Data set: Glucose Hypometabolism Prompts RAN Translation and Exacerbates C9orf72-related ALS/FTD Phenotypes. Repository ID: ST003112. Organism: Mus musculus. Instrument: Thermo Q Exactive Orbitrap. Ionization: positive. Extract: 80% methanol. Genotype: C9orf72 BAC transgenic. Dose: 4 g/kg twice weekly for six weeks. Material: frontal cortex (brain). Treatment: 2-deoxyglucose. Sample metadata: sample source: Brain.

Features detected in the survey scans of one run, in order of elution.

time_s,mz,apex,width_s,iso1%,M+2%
486,287.116,9.5e4,10,-,-
486,156.101,4.9e4,17,-,-
486,371.239,4.3e4,10,-,-
486,149.059,3.7e4,11,-,-
486,257.080,3.0e4,8,-,-
486,157.076,2.7e4,16,-,-
486,194.128,2.3e4,17,-,-
486,106.050,2.3e4,13,-,-
488,88.075,4.2e5,12,6,-
488,116.066,3.8e5,12,-,-
488,116.074,3.2e5,11,-,-
488,248.081,1.7e5,13,-,-
488,113.071,1.1e5,28,-,-
488,231.133,8.0e4,8,-,-
488,390.135,6.6e4,12,-,-
488,172.169,6.5e4,88,-,-
488,116.080,5.8e4,7,-,-
488,271.053,5.3e4,13,-,-
488,162.050,4.7e4,11,-,-
488,221.016,4.0e4,7,-,-
488,275.159,3.0e4,7,-,-
488,242.150,2.6e4,18,-,-
489,203.138,4.3e5,11,9,-
489,327.157,1.9e5,8,-,-
489,137.070,1.4e5,22,-,-
489,302.206,1.2e5,11,-,-
489,342.151,1.2e5,8,-,-
489,182.084,1.2e5,12,-,-
489,219.018,9.1e4,11,-,-
489,263.052,6.9e4,13,-,-
489,139.086,6.2e4,30,-,-
489,245.160,5.8e4,11,-,-
489,99.055,5.2e4,64,-,-
489,284.170,4.8e4,8,-,-
489,267.133,4.7e4,10,-,-
489,112.039,3.0e4,30,-,-
489,214.144,2.8e4,22,-,-
489,611.151,2.6e4,7,-,-
490,117.067,2.3e5,11,-,-
490,347.106,2.2e5,13,17,-
490,443.182,1.1e5,8,-,-
490,220.070,1.0e5,10,-,-
490,589.170,9.1e4,11,-,-
490,160.034,7.4e4,13,-,-
490,276.065,5.1e4,14,-,-
490,458.164,5.0e4,7,-,-
490,153.053,4.8e4,7,-,-
490,165.137,4.1e4,25,-,-
490,168.076,3.2e4,14,-,-
490,359.126,2.9e4,10,-,-
490,194.048,2.9e4,7,-,-
491,300.114,2.8e5,10,-,-
491,140.001,2.1e5,163,-,-
491,328.061,1.3e5,18,-,-
491,510.205,1.2e5,6,-,-
491,255.064,1.1e5,12,-,-
491,217.154,9.7e4,13,-,-
491,399.161,8.1e4,10,-,-
491,104.132,6.5e4,20,-,-
491,239.086,6.4e4,12,-,-
491,153.040,6.1e4,6,-,-
491,560.226,6.0e4,6,-,-
491,205.118,6.0e4,8,-,-
491,285.095,5.5e4,14,-,-
491,74.778,3.4e4,7,-,-
491,307.146,2.9e4,12,-,-
492,582.208,1.1e5,10,28,-
492,375.103,9.0e4,12,-,-
492,421.200,6.1e4,10,-,-
492,278.132,5.9e4,10,-,-
492,423.092,5.5e4,14,-,-
494,95.060,4.2e5,12,-,-
494,158.092,9.8e4,14,-,-
494,567.188,5.7e4,12,-,-
494,277.046,5.4e4,11,-,-
494,111.091,3.7e4,33,-,-
494,134.071,3.1e4,7,-,-
494,575.246,3.1e4,5,-,-
495,74.096,3.3e5,7,-,-
495,166.054,4.5e4,11,-,-
495,289.135,4.0e4,14,-,-
495,216.160,3.9e4,28,-,-
496,104.100,2.0e5,5,-,-
496,104.118,1.6e5,8,-,-
496,167.048,1.3e5,132,-,-
496,104.134,1.2e5,8,-,-
496,180.044,1.0e5,62,-,-
497,329.128,9.8e4,16,-,-
497,104.128,6.3e4,8,-,-
497,207.206,5.4e4,8,-,-
497,152.081,3.0e4,16,-,-
497,263.060,2.6e4,12,-,-
498,219.097,4.3e5,13,12,-
498,241.079,2.9e5,13,-,-
498,147.117,2.5e5,23,11,30
498,104.091,8.2e4,17,-,-
498,104.123,7.5e4,10,-,-
498,230.157,7.1e4,16,-,-
498,710.134,5.4e4,7,-,-
498,104.083,4.5e4,17,-,-
